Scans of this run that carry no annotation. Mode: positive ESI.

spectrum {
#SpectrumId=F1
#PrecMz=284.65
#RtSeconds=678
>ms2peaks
57.0693 (7)
105.0671 (6)
107.0810 (6)
107.0840 (6)
119.0820 (6)
121.0987 (6)
135.0388 (6)
135.0437 (7)
143.0833 (6)
165.0468 (100)
166.0456 (7)
166.0493 (8)
166.0529 (7)
201.0437 (6)
}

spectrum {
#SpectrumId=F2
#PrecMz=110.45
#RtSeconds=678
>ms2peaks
51.0220 (8)
55.0523 (13)
58.0641 (100)
59.0718 (28)
62.9274 (28)
64.9263 (8)
65.0372 (12)
67.0519 (10)
77.0369 (19)
79.0509 (9)
79.0521 (9)
91.0525 (12)
93.0431 (9)
93.0458 (7)
}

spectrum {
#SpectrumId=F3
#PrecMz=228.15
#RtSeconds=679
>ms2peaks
55.0534 (77)
57.0682 (48)
67.0530 (55)
79.0521 (51)
91.0511 (72)
93.0701 (69)
105.0656 (68)
105.0685 (79)
107.0840 (46)
119.0820 (100)
121.0987 (65)
131.0845 (48)
133.0996 (55)
145.0987 (47)
}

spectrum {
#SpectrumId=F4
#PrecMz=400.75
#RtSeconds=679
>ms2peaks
126.0501 (33)
268.2614 (31)
268.2683 (28)
290.2403 (34)
290.2451 (35)
335.2989 (51)
335.3040 (58)
335.3169 (21)
372.3414 (19)
393.2937 (24)
393.3104 (100)
393.3271 (23)
394.3133 (26)
394.3188 (21)
}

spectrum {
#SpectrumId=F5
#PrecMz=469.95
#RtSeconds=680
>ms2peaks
437.2267 (61)
441.2338 (85)
443.2354 (65)
443.2679 (69)
445.2237 (61)
445.2355 (69)
449.1957 (61)
453.2184 (65)
453.2333 (61)
455.2349 (73)
455.2498 (63)
459.1971 (63)
459.2392 (94)
467.2338 (100)
}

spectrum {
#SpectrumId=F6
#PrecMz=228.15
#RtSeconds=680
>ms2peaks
55.0524 (55)
77.0357 (46)
79.0522 (60)
81.0681 (53)
91.0525 (76)
93.0675 (74)
105.0671 (100)
107.0826 (58)
119.0836 (72)
121.0973 (63)
131.0830 (47)
133.0997 (48)
145.0988 (48)
157.1014 (54)
}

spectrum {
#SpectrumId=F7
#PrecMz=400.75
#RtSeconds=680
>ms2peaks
126.0470 (31)
126.0517 (48)
268.2637 (49)
268.2683 (36)
290.2475 (51)
335.3040 (61)
335.3092 (60)
335.3143 (27)
354.3343 (28)
372.3468 (56)
372.3577 (28)
393.2909 (30)
393.3104 (100)
394.3105 (43)
}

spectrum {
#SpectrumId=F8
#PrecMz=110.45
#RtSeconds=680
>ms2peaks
51.0210 (7)
55.0523 (12)
58.0641 (100)
59.0718 (27)
62.9274 (26)
64.9252 (6)
64.9275 (4)
65.0372 (13)
67.0530 (12)
77.0369 (19)
79.0521 (8)
79.0546 (9)
91.0525 (12)
93.0431 (6)
}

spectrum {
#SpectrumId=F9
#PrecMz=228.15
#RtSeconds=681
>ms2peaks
55.0534 (62)
91.0525 (80)
93.0675 (100)
105.0685 (95)
107.0825 (61)
119.0805 (57)
119.0835 (97)
121.0988 (83)
129.0672 (52)
131.0829 (55)
133.0964 (54)
133.1013 (52)
155.0844 (55)
157.0996 (51)
}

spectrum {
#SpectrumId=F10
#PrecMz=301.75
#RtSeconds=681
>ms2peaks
55.0534 (5)
69.0681 (4)
119.0851 (4)
135.0763 (3)
143.0850 (3)
145.1021 (3)
164.0385 (4)
165.0468 (100)
166.0439 (5)
166.0493 (11)
167.0403 (4)
167.0421 (4)
171.1144 (3)
297.1809 (3)
}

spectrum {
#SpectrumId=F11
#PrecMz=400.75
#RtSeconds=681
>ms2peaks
268.2613 (32)
290.2402 (37)
290.2450 (32)
290.2498 (33)
335.3065 (40)
354.3289 (37)
354.3341 (64)
372.3304 (32)
372.3467 (100)
372.3602 (42)
393.2907 (38)
393.2963 (45)
393.3046 (77)
393.3158 (46)
}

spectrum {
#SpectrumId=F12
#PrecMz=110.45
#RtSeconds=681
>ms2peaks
51.0210 (6)
55.0523 (8)
58.0641 (100)
59.0718 (24)
62.9274 (27)
65.0372 (11)
67.0519 (7)
77.0382 (12)
79.0509 (6)
79.0534 (6)
91.0512 (9)
91.0538 (7)
93.0431 (6)
105.0685 (5)
}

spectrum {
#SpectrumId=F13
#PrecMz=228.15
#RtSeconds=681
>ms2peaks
55.0534 (79)
81.0681 (58)
91.0525 (77)
93.0688 (73)
95.0853 (50)
105.0671 (74)
105.0700 (100)
107.0825 (48)
119.0820 (68)
121.1003 (47)
131.0845 (61)
133.0997 (61)
149.0209 (65)
149.0243 (61)
}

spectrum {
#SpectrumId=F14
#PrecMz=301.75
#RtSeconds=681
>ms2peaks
55.0544 (4)
69.0705 (4)
83.0480 (5)
107.0825 (4)
145.1021 (4)
164.0385 (4)
165.0487 (100)
166.0439 (6)
166.0493 (10)
166.0529 (7)
167.0385 (4)
167.0421 (4)
167.0457 (4)
211.1110 (4)
}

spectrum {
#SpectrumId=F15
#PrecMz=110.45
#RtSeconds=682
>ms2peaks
51.0210 (8)
55.0524 (12)
58.0641 (100)
59.0718 (34)
62.9285 (31)
64.9252 (6)
65.0372 (13)
67.0530 (9)
77.0369 (12)
79.0497 (6)
79.0522 (8)
91.0498 (8)
91.0538 (14)
93.0431 (9)
}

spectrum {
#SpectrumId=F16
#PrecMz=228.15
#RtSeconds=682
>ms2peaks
55.0534 (57)
77.0369 (58)
91.0525 (94)
93.0688 (71)
95.0840 (54)
105.0657 (97)
105.0685 (100)
107.0840 (70)
119.0820 (89)
119.0851 (91)
131.0829 (63)
133.0997 (87)
145.0987 (65)
157.1013 (63)
}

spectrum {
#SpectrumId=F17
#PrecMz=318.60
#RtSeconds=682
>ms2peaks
57.0672 (6)
157.0961 (5)
164.0385 (5)
165.0469 (100)
166.0457 (8)
166.0493 (8)
166.0529 (7)
167.0421 (5)
275.1545 (8)
275.1615 (9)
303.1542 (20)
304.1499 (5)
304.1596 (5)
315.1894 (6)
}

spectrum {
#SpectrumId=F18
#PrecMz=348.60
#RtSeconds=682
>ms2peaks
95.0840 (100)
107.0825 (72)
119.0851 (71)
123.1154 (71)
133.0997 (61)
149.0929 (59)
171.1163 (58)
217.1151 (60)
329.1783 (60)
338.2614 (64)
338.2692 (82)
341.2086 (71)
341.2137 (58)
345.2006 (59)
}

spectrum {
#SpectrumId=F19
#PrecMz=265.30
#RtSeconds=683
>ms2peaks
105.0642 (47)
105.0671 (55)
119.0820 (40)
119.0866 (47)
133.0997 (44)
143.0834 (48)
145.0987 (42)
157.0996 (48)
159.1101 (40)
159.1154 (55)
171.1126 (49)
259.1296 (40)
263.0788 (100)
263.0856 (99)
}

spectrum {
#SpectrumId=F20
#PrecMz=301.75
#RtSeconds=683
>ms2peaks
55.0534 (7)
105.0671 (3)
107.0840 (3)
121.0972 (3)
131.0829 (3)
145.1004 (4)
157.0978 (3)
164.0385 (5)
165.0469 (100)
166.0493 (10)
166.0547 (5)
167.0403 (4)
209.0945 (3)
221.1340 (3)
}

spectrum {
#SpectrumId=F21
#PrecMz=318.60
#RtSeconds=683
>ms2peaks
55.0534 (4)
57.0682 (4)
69.0681 (4)
164.0367 (4)
165.0469 (100)
166.0421 (4)
166.0475 (9)
166.0511 (9)
167.0403 (4)
275.1498 (7)
275.1591 (7)
303.1494 (16)
303.1665 (5)
304.1548 (5)
}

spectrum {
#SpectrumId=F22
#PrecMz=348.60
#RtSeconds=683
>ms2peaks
95.0853 (53)
159.1154 (49)
197.1318 (43)
217.1172 (61)
217.1213 (48)
327.0829 (45)
331.1985 (43)
338.2640 (100)
339.1889 (46)
339.2019 (43)
341.1722 (46)
341.2060 (47)
341.2163 (46)
343.1431 (53)
}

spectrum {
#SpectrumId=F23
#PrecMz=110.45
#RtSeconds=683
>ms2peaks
51.0199 (5)
51.0219 (5)
55.0534 (9)
58.0641 (100)
59.0718 (29)
62.9285 (25)
64.9263 (5)
65.0372 (9)
67.0530 (10)
77.0357 (12)
79.0521 (9)
91.0538 (11)
93.0430 (10)
93.0457 (5)
}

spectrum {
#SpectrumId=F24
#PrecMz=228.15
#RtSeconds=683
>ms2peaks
55.0534 (56)
91.0511 (55)
91.0538 (63)
93.0688 (56)
95.0825 (52)
105.0685 (100)
107.0854 (60)
119.0835 (97)
131.0829 (54)
133.0996 (50)
145.0986 (63)
157.0995 (51)
159.1153 (56)
226.0795 (49)
}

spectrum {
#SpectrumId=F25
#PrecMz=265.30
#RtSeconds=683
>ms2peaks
95.0853 (51)
105.0670 (74)
105.0699 (59)
107.0825 (52)
119.0835 (71)
131.0813 (55)
145.0986 (72)
157.0977 (51)
157.1013 (59)
159.1171 (66)
173.0941 (53)
199.1096 (61)
263.0764 (64)
263.0832 (100)
}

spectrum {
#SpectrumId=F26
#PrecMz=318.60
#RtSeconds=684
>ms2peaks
57.0682 (4)
165.0468 (100)
166.0438 (5)
166.0492 (6)
166.0528 (6)
167.0420 (4)
167.0456 (4)
219.0949 (4)
275.1497 (5)
275.1567 (9)
275.1613 (5)
275.1660 (4)
303.1516 (17)
303.1565 (13)
}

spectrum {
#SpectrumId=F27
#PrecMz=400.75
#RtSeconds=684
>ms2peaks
107.0839 (18)
164.9187 (20)
354.3287 (23)
354.3419 (40)
355.3415 (21)
372.3438 (100)
372.3519 (83)
373.2030 (17)
373.3467 (26)
373.3521 (29)
377.2220 (17)
383.2249 (21)
387.2090 (18)
397.2117 (21)
}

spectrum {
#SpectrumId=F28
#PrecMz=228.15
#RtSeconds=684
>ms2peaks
55.0523 (61)
57.0693 (51)
77.0369 (51)
91.0511 (58)
91.0538 (60)
91.0565 (50)
93.0688 (65)
105.0685 (100)
107.0839 (51)
119.0819 (71)
128.0612 (45)
131.0845 (46)
211.0579 (47)
226.0795 (62)
}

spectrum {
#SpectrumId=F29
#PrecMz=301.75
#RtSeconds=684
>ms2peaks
55.0513 (5)
55.0534 (6)
105.0685 (6)
119.0835 (4)
121.1003 (5)
143.0816 (5)
157.0995 (4)
164.0366 (5)
165.0468 (100)
166.0456 (10)
166.0492 (8)
195.1127 (4)
297.1808 (4)
299.2025 (4)
}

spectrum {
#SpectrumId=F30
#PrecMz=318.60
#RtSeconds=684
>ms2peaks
57.0682 (3)
69.0681 (4)
139.1114 (3)
165.0468 (100)
166.0456 (5)
166.0492 (9)
167.0402 (4)
219.0907 (3)
275.1567 (6)
275.1613 (5)
303.1443 (8)
303.1516 (18)
304.1546 (3)
304.1595 (4)
}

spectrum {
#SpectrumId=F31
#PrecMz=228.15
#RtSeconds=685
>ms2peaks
55.0534 (58)
91.0524 (76)
93.0660 (67)
93.0688 (69)
95.0839 (52)
105.0685 (79)
107.0839 (51)
119.0850 (100)
129.0671 (61)
131.0844 (60)
133.0996 (56)
143.0849 (52)
145.0986 (60)
226.0815 (72)
}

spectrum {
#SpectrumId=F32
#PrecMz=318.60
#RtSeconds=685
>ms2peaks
55.0534 (2)
57.0682 (4)
69.0692 (4)
132.0651 (2)
164.0365 (2)
164.0401 (2)
165.0486 (100)
166.0492 (6)
167.0420 (4)
219.0948 (3)
275.1590 (7)
303.1516 (19)
304.1545 (4)
304.1619 (2)
}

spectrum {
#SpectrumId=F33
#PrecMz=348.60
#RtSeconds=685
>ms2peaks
95.0825 (25)
107.0839 (36)
119.0865 (31)
133.1012 (27)
157.0960 (24)
217.1129 (26)
217.1170 (27)
333.2120 (26)
338.2664 (100)
338.2793 (35)
341.2135 (26)
343.1455 (30)
343.1897 (25)
345.2082 (30)
}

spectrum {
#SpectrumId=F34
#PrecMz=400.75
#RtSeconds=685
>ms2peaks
145.0986 (33)
354.3339 (30)
372.3356 (31)
372.3465 (100)
372.3519 (55)
373.2002 (31)
383.2166 (31)
385.1978 (34)
385.2033 (29)
385.2308 (26)
387.1758 (30)
395.2221 (27)
397.2005 (33)
399.2146 (30)
}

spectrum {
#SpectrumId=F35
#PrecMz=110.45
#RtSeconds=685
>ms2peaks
51.0219 (9)
55.0523 (11)
55.0544 (11)
58.0641 (100)
59.0707 (32)
62.9273 (31)
64.9263 (8)
65.0372 (12)
67.0530 (9)
77.0369 (18)
79.0533 (10)
91.0524 (12)
93.0430 (8)
93.0457 (6)
}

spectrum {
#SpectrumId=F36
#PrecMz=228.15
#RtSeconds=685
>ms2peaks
55.0534 (66)
91.0511 (95)
93.0688 (82)
105.0670 (93)
107.0839 (60)
119.0835 (100)
128.0596 (77)
129.0671 (59)
131.0844 (64)
133.0980 (70)
159.1153 (62)
211.0599 (64)
226.0773 (79)
226.0815 (78)
}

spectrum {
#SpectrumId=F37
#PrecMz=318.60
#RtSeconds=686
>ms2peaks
57.0671 (3)
69.0669 (4)
69.0692 (3)
139.1080 (2)
164.0365 (2)
165.0468 (100)
166.0474 (7)
166.0528 (6)
167.0402 (3)
167.0438 (2)
275.1497 (4)
275.1590 (6)
303.1516 (16)
304.1545 (3)
}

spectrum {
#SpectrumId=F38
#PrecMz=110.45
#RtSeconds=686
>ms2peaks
51.0219 (8)
55.0513 (9)
55.0534 (12)
58.0641 (100)
59.0718 (29)
62.9273 (31)
65.0372 (12)
67.0507 (7)
67.0530 (10)
77.0369 (18)
79.0521 (9)
80.9720 (6)
91.0524 (9)
93.0444 (8)
}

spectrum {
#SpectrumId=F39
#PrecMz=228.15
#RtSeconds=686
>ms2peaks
55.0534 (55)
91.0538 (62)
93.0688 (73)
105.0670 (100)
119.0835 (86)
131.0829 (47)
133.0964 (44)
133.0996 (51)
143.0833 (52)
145.0986 (48)
159.1153 (51)
211.0579 (47)
226.0773 (71)
226.0837 (60)
}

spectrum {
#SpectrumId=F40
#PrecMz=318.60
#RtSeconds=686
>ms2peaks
57.0693 (3)
69.0681 (3)
69.0704 (3)
139.1097 (3)
164.0366 (3)
164.0402 (3)
165.0468 (100)
166.0510 (7)
166.0546 (4)
167.0402 (4)
167.0474 (3)
275.1567 (7)
275.1660 (3)
303.1516 (15)
}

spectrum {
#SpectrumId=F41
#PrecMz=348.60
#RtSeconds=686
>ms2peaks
98.9861 (36)
107.0839 (39)
119.0819 (39)
147.1145 (37)
159.1135 (36)
217.1150 (48)
239.1427 (36)
333.1992 (45)
338.2509 (38)
338.2664 (100)
338.2741 (69)
338.2793 (41)
343.1455 (34)
345.2003 (43)
}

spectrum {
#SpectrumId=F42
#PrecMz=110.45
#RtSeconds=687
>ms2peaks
51.0209 (6)
55.0534 (12)
58.0641 (100)
59.0707 (23)
62.9273 (27)
64.9263 (7)
65.0372 (9)
67.0530 (10)
77.0381 (15)
79.0509 (9)
79.0546 (6)
80.9708 (5)
91.0524 (9)
93.0430 (8)
}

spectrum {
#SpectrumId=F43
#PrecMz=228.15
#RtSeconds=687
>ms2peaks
55.0523 (72)
55.0544 (67)
77.0369 (62)
91.0511 (96)
91.0551 (63)
93.0688 (93)
105.0670 (100)
105.0699 (87)
107.0839 (65)
119.0835 (97)
143.0833 (63)
145.0986 (73)
226.0773 (70)
226.0816 (80)
}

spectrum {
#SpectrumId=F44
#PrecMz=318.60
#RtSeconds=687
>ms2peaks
57.0682 (3)
69.0681 (4)
164.0384 (3)
165.0468 (100)
166.0438 (4)
166.0474 (6)
166.0510 (7)
167.0420 (4)
167.0456 (3)
275.1520 (6)
275.1613 (4)
303.1492 (14)
303.1541 (16)
304.1546 (4)
}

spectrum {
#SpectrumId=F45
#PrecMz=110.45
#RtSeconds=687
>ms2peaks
51.0210 (9)
55.0523 (11)
58.0641 (100)
59.0729 (28)
62.9285 (29)
64.9263 (8)
65.0372 (10)
67.0530 (9)
77.0369 (16)
77.0394 (11)
79.0534 (12)
91.0511 (10)
91.0538 (12)
93.0431 (10)
}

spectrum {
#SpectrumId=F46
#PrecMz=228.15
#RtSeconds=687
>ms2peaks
55.0534 (65)
81.0668 (61)
91.0525 (83)
91.0552 (67)
93.0688 (64)
93.0715 (62)
105.0656 (89)
105.0685 (95)
119.0820 (100)
119.0850 (91)
131.0829 (78)
133.0996 (64)
143.0816 (64)
226.0816 (69)
}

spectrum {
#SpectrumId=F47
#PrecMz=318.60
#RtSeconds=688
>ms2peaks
57.0682 (7)
98.9819 (5)
105.0671 (6)
165.0468 (100)
166.0475 (9)
166.0511 (7)
166.0547 (5)
167.0421 (6)
219.0949 (6)
275.1498 (6)
275.1544 (10)
303.1395 (6)
303.1468 (19)
303.1542 (19)
}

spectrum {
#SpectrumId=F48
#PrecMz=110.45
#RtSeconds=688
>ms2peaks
51.0220 (6)
55.0534 (12)
58.0641 (100)
59.0718 (32)
62.9274 (22)
64.9263 (7)
65.0383 (9)
67.0530 (8)
77.0357 (14)
77.0381 (11)
79.0521 (7)
80.9721 (12)
91.0538 (8)
93.0417 (8)
}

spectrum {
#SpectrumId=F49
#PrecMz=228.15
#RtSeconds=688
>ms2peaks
55.0523 (95)
57.0682 (66)
81.0681 (55)
91.0538 (81)
93.0688 (95)
105.0656 (88)
105.0685 (100)
107.0825 (55)
119.0820 (98)
129.0672 (66)
129.0704 (58)
131.0845 (81)
133.0996 (55)
145.1004 (71)
}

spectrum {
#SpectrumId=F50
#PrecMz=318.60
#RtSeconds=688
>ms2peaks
69.0681 (8)
98.9805 (11)
98.9833 (9)
119.0850 (12)
157.0995 (7)
165.0468 (100)
165.0540 (34)
166.0456 (10)
166.0511 (9)
166.0547 (8)
275.1521 (7)
275.1568 (8)
303.1517 (21)
303.1591 (16)
}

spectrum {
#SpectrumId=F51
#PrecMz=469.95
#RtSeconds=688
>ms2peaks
189.0138 (58)
443.2380 (94)
445.2115 (56)
445.2500 (56)
447.2399 (100)
448.2439 (58)
459.2239 (74)
459.2510 (54)
467.2487 (65)
}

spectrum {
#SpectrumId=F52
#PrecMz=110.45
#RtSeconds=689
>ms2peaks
55.0534 (11)
58.0641 (100)
59.0718 (32)
62.9285 (25)
62.9619 (9)
64.9263 (9)
65.0372 (14)
67.0530 (11)
77.0369 (13)
77.0394 (14)
79.0521 (10)
80.9721 (29)
91.0525 (15)
93.0431 (11)
}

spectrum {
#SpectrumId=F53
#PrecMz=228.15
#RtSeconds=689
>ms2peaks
55.0534 (64)
79.0534 (63)
81.0668 (53)
91.0538 (81)
93.0675 (69)
105.0671 (91)
107.0840 (58)
119.0851 (100)
128.0597 (54)
131.0845 (66)
143.0833 (52)
145.1004 (63)
157.0978 (50)
159.1154 (49)
}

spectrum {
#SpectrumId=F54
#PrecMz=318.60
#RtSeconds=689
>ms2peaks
57.0682 (5)
69.0705 (5)
98.9833 (21)
107.0840 (5)
145.1021 (5)
165.0468 (100)
166.0457 (6)
166.0511 (8)
167.0439 (6)
275.1615 (5)
303.1493 (17)
303.1567 (15)
303.1640 (7)
304.1523 (5)
}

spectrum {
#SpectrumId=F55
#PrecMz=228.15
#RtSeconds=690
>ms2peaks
57.0682 (100)
77.0369 (60)
79.0521 (62)
79.0546 (63)
91.0525 (100)
93.0702 (89)
98.9805 (60)
98.9833 (77)
105.0685 (93)
107.0840 (63)
119.0820 (73)
131.0845 (73)
145.1004 (60)
157.1013 (66)
}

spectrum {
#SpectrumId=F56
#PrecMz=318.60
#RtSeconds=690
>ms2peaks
57.0672 (6)
69.0693 (5)
98.9847 (49)
105.0699 (6)
164.0348 (5)
164.0420 (5)
165.0468 (100)
166.0456 (6)
166.0492 (9)
166.0529 (9)
275.1567 (5)
303.1517 (23)
303.1664 (5)
304.1571 (6)
}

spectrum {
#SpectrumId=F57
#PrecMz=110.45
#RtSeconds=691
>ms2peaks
55.0523 (5)
58.0641 (43)
59.0718 (13)
62.9285 (5)
62.9318 (4)
62.9552 (9)
62.9574 (12)
62.9619 (31)
77.0357 (5)
79.0521 (4)
80.9733 (100)
91.0525 (4)
93.0431 (5)
98.9833 (15)
}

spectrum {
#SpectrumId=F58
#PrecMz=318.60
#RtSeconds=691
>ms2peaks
69.0681 (5)
98.9833 (45)
98.9889 (8)
164.0366 (6)
164.0402 (6)
165.0468 (100)
166.0438 (6)
166.0474 (10)
166.0510 (8)
275.1544 (6)
275.1614 (4)
303.1517 (19)
303.1664 (4)
304.1571 (5)
}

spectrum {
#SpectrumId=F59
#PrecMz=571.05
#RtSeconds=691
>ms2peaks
513.2568 (67)
513.3173 (63)
515.2911 (56)
525.2621 (57)
525.2878 (60)
527.2748 (57)
529.2785 (59)
531.2698 (60)
539.3115 (59)
541.2759 (65)
541.3085 (100)
543.3223 (56)
545.3071 (65)
547.3119 (78)
}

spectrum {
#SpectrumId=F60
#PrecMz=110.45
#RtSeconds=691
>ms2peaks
55.0534 (3)
58.0641 (32)
59.0707 (9)
62.9285 (4)
62.9497 (4)
62.9519 (5)
62.9552 (9)
62.9619 (29)
65.0372 (3)
77.0345 (3)
77.0369 (3)
80.9721 (100)
91.0512 (3)
98.9819 (16)
}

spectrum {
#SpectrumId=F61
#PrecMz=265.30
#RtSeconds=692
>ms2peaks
57.0682 (27)
71.0846 (19)
105.0685 (3)
119.0835 (4)
131.0813 (4)
143.0800 (4)
143.0851 (4)
144.1719 (21)
144.1820 (3)
145.1004 (4)
159.1154 (4)
171.1144 (4)
256.2991 (100)
257.3047 (15)
}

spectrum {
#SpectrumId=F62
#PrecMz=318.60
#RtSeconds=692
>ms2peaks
69.0658 (3)
98.9819 (100)
105.0671 (4)
109.1010 (3)
139.1098 (4)
164.0367 (4)
164.0403 (4)
165.0469 (82)
166.0493 (7)
167.0403 (3)
174.9906 (9)
174.9962 (7)
275.1569 (4)
303.1543 (18)
}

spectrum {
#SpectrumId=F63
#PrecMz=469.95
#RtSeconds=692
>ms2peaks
441.2337 (93)
443.2293 (88)
443.2618 (83)
443.2737 (85)
445.2147 (100)
447.2371 (91)
455.2347 (95)
455.2737 (89)
457.2137 (88)
457.2557 (92)
459.2331 (97)
459.2421 (89)
459.2511 (97)
459.2632 (94)
}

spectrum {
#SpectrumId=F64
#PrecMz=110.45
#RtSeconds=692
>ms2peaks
55.0524 (2)
58.0641 (20)
59.0718 (6)
62.9552 (10)
62.9619 (33)
67.0530 (2)
77.0382 (3)
80.9721 (100)
91.0525 (2)
98.9819 (18)
}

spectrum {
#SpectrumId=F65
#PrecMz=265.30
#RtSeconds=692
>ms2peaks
57.0682 (27)
71.0835 (18)
71.0858 (16)
105.0700 (4)
119.0835 (6)
143.0851 (4)
144.1719 (26)
144.1769 (15)
159.1154 (6)
169.1023 (4)
256.3013 (100)
257.3001 (13)
257.3047 (13)
257.3092 (10)
}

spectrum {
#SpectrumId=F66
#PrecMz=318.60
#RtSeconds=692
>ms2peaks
57.0693 (6)
98.9819 (68)
164.0367 (5)
164.0403 (6)
165.0451 (100)
166.0493 (8)
166.0529 (6)
167.0439 (5)
174.9906 (6)
275.1569 (5)
303.1494 (20)
303.1543 (18)
303.1591 (13)
304.1548 (5)
}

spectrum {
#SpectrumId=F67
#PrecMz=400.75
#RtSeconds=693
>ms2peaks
133.0997 (36)
164.9171 (39)
354.3315 (35)
354.3368 (41)
372.3305 (36)
372.3440 (78)
372.3495 (100)
372.3603 (32)
375.1774 (32)
375.2155 (37)
379.1851 (36)
389.2367 (34)
395.2224 (39)
397.2176 (32)
}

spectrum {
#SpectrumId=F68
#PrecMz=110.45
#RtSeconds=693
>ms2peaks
55.0534 (2)
58.0641 (19)
59.0718 (5)
62.9552 (8)
62.9619 (37)
67.0531 (2)
77.0369 (2)
80.9721 (100)
98.9820 (16)
}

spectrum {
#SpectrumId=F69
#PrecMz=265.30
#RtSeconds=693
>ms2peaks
57.0683 (29)
71.0846 (16)
98.9834 (4)
105.0671 (5)
119.0866 (3)
143.0851 (3)
144.1719 (27)
145.0988 (3)
145.1021 (4)
157.1014 (3)
256.2991 (100)
257.2912 (3)
257.3024 (15)
257.3069 (12)
}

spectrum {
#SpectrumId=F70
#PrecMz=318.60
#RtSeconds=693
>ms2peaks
57.0683 (3)
98.9834 (100)
119.0836 (3)
164.0385 (4)
165.0469 (61)
166.0439 (4)
166.0512 (4)
167.0403 (5)
167.0458 (3)
174.9888 (8)
275.1569 (4)
303.1519 (12)
303.1568 (8)
303.1641 (3)
}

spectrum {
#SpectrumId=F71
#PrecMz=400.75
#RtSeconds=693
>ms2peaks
109.0981 (23)
354.3316 (32)
354.3395 (43)
354.3474 (24)
355.3391 (24)
372.3468 (100)
372.3630 (28)
373.1978 (31)
373.2060 (23)
373.3470 (25)
373.3524 (30)
377.2114 (26)
385.1954 (38)
389.2256 (23)
}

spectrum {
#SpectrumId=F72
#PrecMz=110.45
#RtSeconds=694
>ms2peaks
55.0524 (2)
58.0641 (18)
59.0707 (4)
59.0729 (4)
62.9530 (5)
62.9586 (18)
62.9619 (40)
65.0372 (2)
77.0369 (2)
80.9721 (100)
98.9834 (15)
}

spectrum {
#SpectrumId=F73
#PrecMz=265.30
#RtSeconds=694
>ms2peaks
57.0683 (34)
71.0835 (27)
98.9820 (5)
105.0657 (4)
105.0686 (7)
119.0836 (6)
131.0830 (5)
143.0817 (5)
144.1719 (26)
144.1753 (24)
145.1021 (4)
256.3014 (100)
257.3024 (18)
257.3069 (12)
}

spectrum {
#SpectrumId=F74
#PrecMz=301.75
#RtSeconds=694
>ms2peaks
55.0524 (6)
55.0544 (8)
69.0681 (4)
93.0688 (5)
121.0988 (5)
139.1082 (4)
145.1004 (5)
164.0385 (4)
165.0469 (100)
166.0457 (8)
166.0512 (11)
167.0421 (4)
171.1145 (5)
209.1331 (4)
}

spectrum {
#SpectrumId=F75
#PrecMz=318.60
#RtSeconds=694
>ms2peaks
57.0683 (2)
69.0681 (2)
98.9834 (100)
119.0866 (3)
121.0973 (3)
157.0979 (2)
164.0367 (2)
164.0403 (2)
165.0469 (29)
166.0493 (2)
174.9906 (6)
174.9981 (3)
303.1470 (5)
303.1519 (8)
}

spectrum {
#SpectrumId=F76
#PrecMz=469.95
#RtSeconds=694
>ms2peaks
439.2015 (83)
441.2102 (81)
441.2367 (82)
441.2544 (89)
443.2442 (83)
443.2531 (81)
445.2147 (87)
451.2420 (84)
455.2618 (78)
457.2168 (88)
457.2288 (78)
457.2588 (83)
459.2392 (80)
459.2632 (100)
}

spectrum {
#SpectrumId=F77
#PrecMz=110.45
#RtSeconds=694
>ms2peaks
55.0523 (2)
58.0652 (17)
59.0718 (5)
62.9530 (7)
62.9586 (13)
62.9619 (38)
77.0357 (3)
80.9721 (100)
98.9833 (18)
}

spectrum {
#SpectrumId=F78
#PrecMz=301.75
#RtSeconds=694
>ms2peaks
55.0503 (4)
55.0534 (6)
69.0681 (4)
105.0699 (3)
107.0854 (3)
119.0850 (3)
164.0384 (5)
165.0468 (100)
166.0457 (8)
166.0511 (13)
167.0384 (4)
167.0421 (4)
167.0457 (5)
211.1110 (4)
}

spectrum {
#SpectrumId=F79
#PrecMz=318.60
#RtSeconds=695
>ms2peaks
98.9833 (100)
109.1010 (3)
119.0850 (4)
133.0980 (3)
157.1013 (4)
165.0432 (23)
165.0468 (29)
174.9924 (9)
174.9961 (3)
303.1493 (8)
303.1566 (6)
303.1615 (4)
313.1763 (3)
315.1943 (5)
}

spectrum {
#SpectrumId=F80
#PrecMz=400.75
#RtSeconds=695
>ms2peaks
145.0970 (19)
343.0807 (24)
354.3314 (38)
354.3367 (35)
354.3420 (29)
355.3389 (21)
372.3493 (100)
372.3629 (34)
373.3468 (22)
373.3523 (33)
377.2139 (20)
383.2195 (19)
387.2201 (17)
395.2223 (19)
}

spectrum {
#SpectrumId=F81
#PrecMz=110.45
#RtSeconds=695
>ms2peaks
55.0523 (3)
58.0641 (20)
59.0718 (7)
62.9541 (8)
62.9619 (34)
67.0519 (2)
77.0369 (2)
77.0394 (2)
80.9733 (100)
91.0511 (2)
98.9833 (16)
}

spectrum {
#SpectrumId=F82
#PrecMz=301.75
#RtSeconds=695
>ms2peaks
55.0534 (4)
107.0709 (2)
121.0988 (3)
132.0635 (2)
139.1081 (2)
164.0366 (3)
164.0420 (3)
165.0486 (100)
166.0493 (9)
166.0547 (6)
167.0421 (5)
167.0457 (3)
}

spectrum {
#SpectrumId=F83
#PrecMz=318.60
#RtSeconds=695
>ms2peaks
98.9819 (100)
105.0699 (4)
119.0850 (4)
133.1013 (4)
143.0833 (4)
165.0450 (21)
165.0486 (20)
165.0522 (12)
173.1329 (5)
174.9905 (9)
303.1469 (4)
303.1542 (6)
303.1615 (4)
313.2160 (5)
}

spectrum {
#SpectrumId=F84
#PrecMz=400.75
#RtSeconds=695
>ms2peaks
157.0978 (15)
343.0728 (19)
343.0780 (26)
343.0833 (28)
343.0910 (20)
354.3288 (23)
354.3394 (39)
354.3473 (17)
372.3304 (15)
372.3466 (100)
372.3547 (71)
373.1326 (18)
373.3550 (17)
387.2119 (17)
}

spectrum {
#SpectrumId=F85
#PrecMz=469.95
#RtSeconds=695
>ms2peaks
439.1807 (61)
439.1866 (79)
439.1983 (100)
439.2483 (58)
441.2542 (58)
441.2631 (71)
445.2145 (59)
445.2234 (75)
445.2293 (74)
447.2429 (60)
449.2847 (57)
455.2406 (81)
457.2316 (60)
459.2329 (57)
}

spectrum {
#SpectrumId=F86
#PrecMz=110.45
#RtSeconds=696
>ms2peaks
55.0523 (4)
58.0641 (29)
59.0707 (7)
59.0729 (7)
62.9530 (8)
62.9563 (12)
62.9619 (33)
65.0361 (3)
67.0519 (3)
77.0381 (3)
79.0521 (3)
80.9721 (100)
91.0525 (3)
98.9833 (15)
}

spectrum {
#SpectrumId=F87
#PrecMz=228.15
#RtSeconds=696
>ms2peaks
57.0693 (7)
68.0233 (7)
79.0047 (6)
93.0688 (4)
96.0542 (10)
98.9833 (19)
103.9992 (9)
105.0685 (4)
119.0835 (5)
132.0313 (9)
146.0200 (7)
174.0540 (100)
175.0555 (5)
176.0506 (30)
}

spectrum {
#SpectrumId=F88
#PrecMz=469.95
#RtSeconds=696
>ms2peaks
164.9188 (51)
439.1924 (85)
439.1983 (100)
441.2601 (50)
443.2085 (61)
443.2410 (56)
445.2175 (51)
445.2411 (60)
453.2240 (54)
455.2615 (69)
457.2166 (52)
457.2466 (54)
459.2299 (52)
461.2658 (50)
}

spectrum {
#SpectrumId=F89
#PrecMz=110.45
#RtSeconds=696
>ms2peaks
55.0544 (3)
58.0641 (34)
59.0707 (8)
62.9285 (3)
62.9519 (6)
62.9552 (11)
62.9574 (13)
62.9619 (33)
67.0519 (3)
77.0369 (4)
80.9733 (100)
91.0511 (3)
93.0444 (3)
98.9833 (16)
}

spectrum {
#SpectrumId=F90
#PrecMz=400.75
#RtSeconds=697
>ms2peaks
343.0806 (100)
343.0962 (38)
344.0851 (27)
354.3314 (29)
354.3367 (34)
358.1043 (29)
358.1096 (29)
372.3412 (76)
372.3466 (78)
372.3520 (57)
372.3574 (45)
373.1163 (25)
373.1271 (73)
373.1326 (82)
}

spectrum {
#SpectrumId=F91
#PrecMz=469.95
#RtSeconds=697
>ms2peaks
439.1954 (100)
439.2336 (45)
440.1962 (47)
443.1996 (56)
443.2055 (50)
445.2204 (46)
455.2316 (44)
457.2136 (50)
457.2616 (50)
459.2449 (61)
464.1586 (45)
464.1647 (71)
465.2541 (46)
467.2760 (49)
}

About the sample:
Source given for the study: Water
Study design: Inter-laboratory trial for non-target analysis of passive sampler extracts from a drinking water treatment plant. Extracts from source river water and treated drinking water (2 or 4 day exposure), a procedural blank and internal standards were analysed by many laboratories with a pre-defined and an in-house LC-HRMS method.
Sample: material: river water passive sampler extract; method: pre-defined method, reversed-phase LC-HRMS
